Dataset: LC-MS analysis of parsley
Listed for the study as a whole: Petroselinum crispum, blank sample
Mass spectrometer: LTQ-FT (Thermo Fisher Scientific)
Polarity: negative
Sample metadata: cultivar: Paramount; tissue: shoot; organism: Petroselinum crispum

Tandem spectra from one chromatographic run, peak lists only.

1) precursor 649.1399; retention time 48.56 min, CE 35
<peaks>
peak 589.3870 87
peak 605.1550 100
</peaks>

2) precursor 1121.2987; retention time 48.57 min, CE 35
<peaks>
peak 784.7695 100
</peaks>

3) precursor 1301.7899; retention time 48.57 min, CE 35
<peaks>
peak 605.1764 89
peak 606.1981 100
peak 607.3590 51
peak 648.7964 16
peak 765.3690 5
peak 1256.1636 6
</peaks>

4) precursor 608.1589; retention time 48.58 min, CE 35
<peaks>
peak 269.0413 98
peak 270.0706 100
peak 271.0973 71
peak 272.1005 23
peak 312.2326 6
peak 313.1758 4
peak 445.2061 8
peak 446.1626 4
peak 473.3710 9
peak 474.1426 15
peak 475.1418 47
peak 476.2233 28
peak 547.2344 20
peak 548.3040 12
peak 564.5366 17
peak 565.3010 41
peak 566.1755 44
</peaks>

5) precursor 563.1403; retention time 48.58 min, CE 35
<peaks>
peak 269.0798 100
peak 431.2655 21
</peaks>

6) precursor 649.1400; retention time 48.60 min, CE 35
<peaks>
peak 605.2321 100
</peaks>

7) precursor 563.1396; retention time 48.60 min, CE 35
<peaks>
peak 269.0546 100
peak 431.1461 18
</peaks>

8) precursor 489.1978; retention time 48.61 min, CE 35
<peaks>
peak 192.9632 27
peak 255.0585 6
peak 283.2747 6
peak 284.1465 26
peak 285.1222 100
peak 327.2782 7
peak 337.1660 26
peak 381.0584 12
peak 429.5031 4
peak 443.3794 6
peak 447.2206 7
peak 461.3303 19
peak 471.2202 6
</peaks>

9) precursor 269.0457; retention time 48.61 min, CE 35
<peaks>
peak 116.9304 8
peak 149.0351 21
peak 150.9091 17
peak 159.0079 7
peak 169.0401 12
peak 181.1309 11
peak 183.1196 26
peak 196.0672 10
peak 197.0796 28
peak 201.1041 16
peak 224.0853 20
peak 225.1275 100
peak 226.0778 13
peak 227.0957 23
peak 241.0979 7
</peaks>

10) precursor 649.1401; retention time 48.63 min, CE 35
<peaks>
peak 497.2673 16
peak 605.2995 100
peak 631.4996 7
</peaks>

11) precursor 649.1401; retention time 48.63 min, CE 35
<peaks>
peak 505.2032 5
peak 518.6283 6
peak 538.6774 6
peak 606.2147 100
peak 631.7438 6
</peaks>

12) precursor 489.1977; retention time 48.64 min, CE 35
<peaks>
peak 148.9960 4
peak 193.0706 36
peak 200.0334 5
peak 234.9893 8
peak 255.0987 5
peak 257.0127 14
peak 273.2461 4
peak 283.1390 6
peak 284.0485 51
peak 285.0400 100
peak 337.1575 64
peak 355.0291 9
peak 403.1950 4
peak 429.1358 25
peak 437.3994 4
peak 447.2930 20
peak 461.2000 5
peak 471.4537 13
</peaks>

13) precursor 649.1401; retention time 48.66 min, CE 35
<peaks>
peak 432.3515 7
peak 468.7196 5
peak 487.2544 5
peak 532.2424 8
peak 578.3979 6
peak 589.4863 14
peak 606.0823 100
peak 631.1148 23
</peaks>

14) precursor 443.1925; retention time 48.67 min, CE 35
<peaks>
peak 149.0097 6
peak 268.0356 27
peak 269.0932 100
peak 293.0313 8
peak 311.0813 8
</peaks>

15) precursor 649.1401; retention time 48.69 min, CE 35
<peaks>
peak 235.0561 14
peak 342.1342 12
peak 414.1924 6
peak 440.2089 54
peak 488.7430 16
peak 491.4955 14
peak 504.8658 11
peak 527.3911 10
peak 560.3312 25
peak 589.7195 30
peak 605.3845 19
peak 606.1667 100
peak 611.1722 9
peak 631.3292 8
</peaks>

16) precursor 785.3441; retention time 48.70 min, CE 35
<peaks>
peak 417.3760 39
peak 459.4439 55
peak 607.7318 26
peak 726.8704 100
peak 731.4046 10
peak 741.6032 62
</peaks>

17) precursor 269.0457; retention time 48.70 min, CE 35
<peaks>
peak 117.0262 11
peak 148.8856 27
peak 151.1213 12
peak 169.1206 7
peak 181.1183 15
peak 181.9868 8
peak 183.0851 27
peak 196.2102 13
peak 197.0485 22
peak 197.9348 5
peak 201.0574 16
peak 202.0994 5
peak 225.0687 100
peak 226.0746 18
peak 227.1243 21
peak 241.2894 5
</peaks>

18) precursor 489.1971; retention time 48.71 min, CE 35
<peaks>
peak 193.1367 6
peak 257.2153 8
peak 284.0995 38
peak 285.0955 100
peak 357.2435 6
peak 429.0997 6
peak 446.9307 7
</peaks>

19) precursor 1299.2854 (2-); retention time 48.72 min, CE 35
<peaks>
peak 605.0858 100
peak 1210.6198 50
peak 1254.4563 74
</peaks>

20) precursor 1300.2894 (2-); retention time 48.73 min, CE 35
<peaks>
peak 605.1672 100
peak 648.8205 6
</peaks>

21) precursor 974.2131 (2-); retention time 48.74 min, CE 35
<peaks>
peak 498.1945 21
peak 547.3635 13
peak 607.2504 21
peak 618.3969 21
peak 625.5389 38
peak 870.5059 100
</peaks>

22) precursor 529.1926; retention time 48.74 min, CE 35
<peaks>
peak 293.1850 22
peak 325.0892 31
peak 366.8204 39
peak 398.1171 27
peak 445.2670 18
peak 467.4825 24
peak 469.1507 39
peak 487.3211 52
peak 511.3568 100
</peaks>

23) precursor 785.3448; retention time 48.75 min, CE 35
<peaks>
peak 270.7847 9
peak 442.3206 9
peak 563.5699 20
peak 581.4069 11
peak 653.7027 8
peak 741.5402 100
peak 743.2538 15
peak 753.1917 15
</peaks>

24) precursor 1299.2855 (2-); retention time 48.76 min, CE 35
<peaks>
peak 605.1606 100
peak 915.2692 50
peak 1254.8899 56
</peaks>

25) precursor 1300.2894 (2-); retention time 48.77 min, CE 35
<peaks>
peak 563.2944 5
peak 605.2172 100
peak 606.1957 8
peak 648.9023 10
peak 1210.5566 7
</peaks>

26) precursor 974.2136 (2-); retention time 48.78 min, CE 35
<peaks>
peak 446.4987 37
peak 649.1735 99
peak 679.3065 53
peak 798.5861 76
peak 869.4059 100
peak 956.4601 76
</peaks>

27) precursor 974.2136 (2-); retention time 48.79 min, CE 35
<peaks>
peak 418.1027 77
peak 607.2509 56
peak 625.4473 100
peak 769.4843 56
peak 811.3198 44
peak 954.5433 48
</peaks>

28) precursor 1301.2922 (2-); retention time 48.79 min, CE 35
<peaks>
peak 605.2642 100
peak 606.2589 80
peak 648.7767 5
peak 1211.5027 12
</peaks>

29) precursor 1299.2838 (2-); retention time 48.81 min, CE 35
<peaks>
peak 605.2332 100
</peaks>

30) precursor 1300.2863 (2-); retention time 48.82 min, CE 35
<peaks>
peak 605.1588 100
</peaks>

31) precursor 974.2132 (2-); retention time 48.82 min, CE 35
<peaks>
peak 670.9940 100
peak 930.3134 54
</peaks>

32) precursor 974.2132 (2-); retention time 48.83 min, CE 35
<peaks>
peak 511.7023 35
peak 527.3062 24
peak 625.3779 100
peak 811.0356 34
peak 885.5392 24
</peaks>

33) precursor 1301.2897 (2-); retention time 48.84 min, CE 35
<peaks>
peak 563.1712 4
peak 605.2027 100
peak 606.1555 84
peak 648.6858 4
peak 649.8123 6
peak 1211.6484 10
peak 1255.6936 4
</peaks>

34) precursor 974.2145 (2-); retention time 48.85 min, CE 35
<peaks>
peak 679.4291 73
peak 716.5477 80
peak 797.6558 36
peak 885.4095 100
</peaks>

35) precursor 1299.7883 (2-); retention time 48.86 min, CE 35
<peaks>
peak 605.2070 100
</peaks>

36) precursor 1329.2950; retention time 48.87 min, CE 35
<peaks>
peak 574.4937 100
peak 635.1479 66
peak 822.0348 48
peak 1156.5238 39
peak 1171.7487 12
peak 1189.3650 45
peak 1285.3987 31
</peaks>

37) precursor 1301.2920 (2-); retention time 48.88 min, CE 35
<peaks>
peak 605.1663 92
peak 606.2761 100
peak 1211.6023 11
</peaks>

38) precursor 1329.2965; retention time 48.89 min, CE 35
<peaks>
peak 605.3411 38
peak 635.1499 76
peak 739.3899 100
peak 820.4794 42
</peaks>

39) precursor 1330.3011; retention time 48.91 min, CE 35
<peaks>
peak 605.1587 67
peak 635.2157 100
peak 678.8419 8
peak 1240.4717 7
peak 1284.9370 7
</peaks>

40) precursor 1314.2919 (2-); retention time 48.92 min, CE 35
<peaks>
peak 1191.3188 95
peak 1270.5537 100
peak 1296.6038 60
</peaks>

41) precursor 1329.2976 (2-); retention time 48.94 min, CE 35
<peaks>
peak 786.4131 100
peak 1005.0927 95
peak 1129.4528 62
</peaks>

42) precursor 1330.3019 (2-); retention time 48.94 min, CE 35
<peaks>
peak 605.3082 50
peak 635.2457 100
</peaks>

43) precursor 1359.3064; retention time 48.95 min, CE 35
<peaks>
peak 1253.4055 100
</peaks>

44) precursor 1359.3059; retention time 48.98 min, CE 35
<peaks>
peak 635.1791 100
peak 1314.4872 4
</peaks>

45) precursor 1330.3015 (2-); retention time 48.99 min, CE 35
<peaks>
peak 1294.0438 100
</peaks>

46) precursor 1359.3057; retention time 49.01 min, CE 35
<peaks>
peak 1021.3855 72
peak 1340.0964 100
</peaks>

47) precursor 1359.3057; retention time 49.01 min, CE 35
<peaks>
peak 1240.6466 100
</peaks>

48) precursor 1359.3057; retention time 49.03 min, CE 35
<peaks>
peak 635.2335 100
peak 636.2495 47
peak 678.8538 8
peak 679.7046 9
</peaks>

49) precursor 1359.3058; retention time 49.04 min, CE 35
<peaks>
peak 916.4365 100
</peaks>

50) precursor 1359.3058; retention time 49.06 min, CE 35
<peaks>
peak 635.1947 85
peak 636.3466 100
peak 679.2194 25
peak 681.2837 40
peak 875.2218 42
peak 1222.6128 16
peak 1316.2261 42
peak 1328.4196 20
peak 1340.9468 68
peak 1342.4976 22
</peaks>

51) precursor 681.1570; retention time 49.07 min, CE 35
<peaks>
peak 503.1558 4
peak 504.2671 10
peak 505.3583 10
peak 621.3889 5
peak 636.1704 100
peak 637.2945 38
peak 662.4660 6
peak 663.3307 11
</peaks>

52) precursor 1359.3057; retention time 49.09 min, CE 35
<peaks>
peak 635.1033 93
peak 636.1589 100
peak 678.7130 20
peak 679.6243 11
peak 1271.8896 14
peak 1315.4529 5
</peaks>

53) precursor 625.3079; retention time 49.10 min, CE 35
<peaks>
peak 449.3062 100
peak 563.4231 9
peak 607.2742 13
</peaks>

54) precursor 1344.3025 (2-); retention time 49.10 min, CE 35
<peaks>
peak 917.1471 100
</peaks>

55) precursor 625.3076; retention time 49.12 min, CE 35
<peaks>
peak 449.3250 100
peak 563.3585 10
peak 607.3380 10
</peaks>

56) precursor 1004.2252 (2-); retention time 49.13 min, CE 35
<peaks>
peak 299.0173 83
peak 396.5042 50
peak 416.8406 100
peak 824.4976 50
peak 917.7172 42
peak 1329.7218 54
</peaks>

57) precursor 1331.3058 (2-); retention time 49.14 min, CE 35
<peaks>
peak 504.4258 11
peak 599.1716 19
peak 649.5616 44
peak 843.5862 34
peak 1049.0876 87
peak 1154.7629 33
peak 1311.7671 100
</peaks>

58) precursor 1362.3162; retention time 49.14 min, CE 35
<peaks>
peak 635.2629 57
peak 1200.2262 41
peak 1282.4734 32
peak 1317.3989 100
</peaks>

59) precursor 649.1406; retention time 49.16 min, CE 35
<peaks>
peak 284.2051 36
peak 292.2977 14
peak 299.0198 38
peak 310.2483 17
peak 414.2106 14
peak 472.2892 29
peak 473.2722 92
peak 505.5743 15
peak 517.5277 15
peak 524.1185 16
peak 545.0782 28
peak 586.3373 36
peak 588.7071 28
peak 604.6185 17
peak 606.3692 15
peak 607.2654 29
peak 630.0146 100
peak 631.4274 59
</peaks>

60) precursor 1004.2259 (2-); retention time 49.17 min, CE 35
<peaks>
peak 785.4475 9
peak 827.4225 100
peak 841.9453 12
peak 949.5807 28
peak 985.7606 10
peak 986.7654 18
</peaks>

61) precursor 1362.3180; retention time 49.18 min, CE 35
<peaks>
peak 666.9618 100
peak 1170.4558 50
peak 1315.6531 20
</peaks>

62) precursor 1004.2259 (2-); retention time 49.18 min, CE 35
<peaks>
peak 433.3116 37
peak 448.2495 88
peak 531.3481 100
peak 680.7156 59
peak 824.0803 63
peak 828.3506 96
peak 855.1290 42
peak 962.1171 60
peak 972.2548 24
peak 986.6949 73
</peaks>

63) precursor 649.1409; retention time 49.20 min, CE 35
<peaks>
peak 284.0439 17
peak 299.1502 70
peak 309.1819 16
peak 329.3350 13
peak 338.9542 10
peak 343.9403 10
peak 420.0588 11
peak 471.1677 40
peak 471.9310 12
peak 473.3367 100
peak 505.7211 13
peak 587.9047 10
peak 588.7791 44
peak 600.4492 15
peak 605.7142 13
peak 607.2889 35
peak 630.3432 59
peak 631.2999 42
</peaks>

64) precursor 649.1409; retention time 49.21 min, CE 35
<peaks>
peak 275.1422 22
peak 299.0327 49
peak 463.3821 28
peak 473.2927 100
peak 474.5073 40
peak 487.3516 35
peak 517.1162 30
peak 530.1357 26
peak 563.4686 24
peak 564.2415 18
peak 569.3521 16
peak 576.0455 39
peak 587.2603 46
peak 607.6683 47
peak 608.3310 45
peak 613.1566 35
peak 631.3174 58
peak 635.2194 44
</peaks>

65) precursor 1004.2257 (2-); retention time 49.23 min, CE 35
<peaks>
peak 403.1974 100
peak 812.1805 45
peak 903.3098 52
peak 960.2297 51
</peaks>

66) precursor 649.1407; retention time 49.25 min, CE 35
<peaks>
peak 284.1228 9
peak 298.9866 100
peak 318.2209 12
peak 327.2709 6
peak 362.2518 6
peak 367.4001 6
peak 402.4539 5
peak 473.4177 42
peak 476.3334 6
peak 487.0922 6
peak 491.4849 10
peak 505.3787 15
peak 513.1252 8
peak 588.4302 17
peak 589.0913 30
peak 607.1382 43
peak 626.4062 21
peak 631.2180 27
</peaks>

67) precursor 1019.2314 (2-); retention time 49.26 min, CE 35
<peaks>
peak 517.6961 100
peak 563.4535 83
peak 975.3873 37
peak 984.3857 54
peak 1001.1288 66
</peaks>

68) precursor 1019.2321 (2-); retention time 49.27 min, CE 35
<peaks>
peak 429.1672 62
peak 479.3176 100
peak 843.4795 33
</peaks>

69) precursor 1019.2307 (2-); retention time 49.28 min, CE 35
<peaks>
peak 843.1613 100
peak 1001.6421 72
</peaks>

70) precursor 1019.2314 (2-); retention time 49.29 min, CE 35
<peaks>
peak 975.7236 100
</peaks>

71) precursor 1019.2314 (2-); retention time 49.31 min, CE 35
<peaks>
peak 403.1289 43
peak 593.2571 100
peak 783.0638 71
peak 843.8171 26
peak 1001.4841 38
</peaks>

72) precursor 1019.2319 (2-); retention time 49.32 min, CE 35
<peaks>
peak 753.6379 37
peak 984.4581 22
peak 1001.3899 100
</peaks>

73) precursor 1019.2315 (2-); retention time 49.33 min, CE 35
<peaks>
peak 480.2492 27
peak 580.1343 100
peak 965.4418 100
</peaks>

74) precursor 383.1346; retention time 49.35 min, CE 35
<peaks>
peak 164.0770 25
peak 179.0273 100
</peaks>
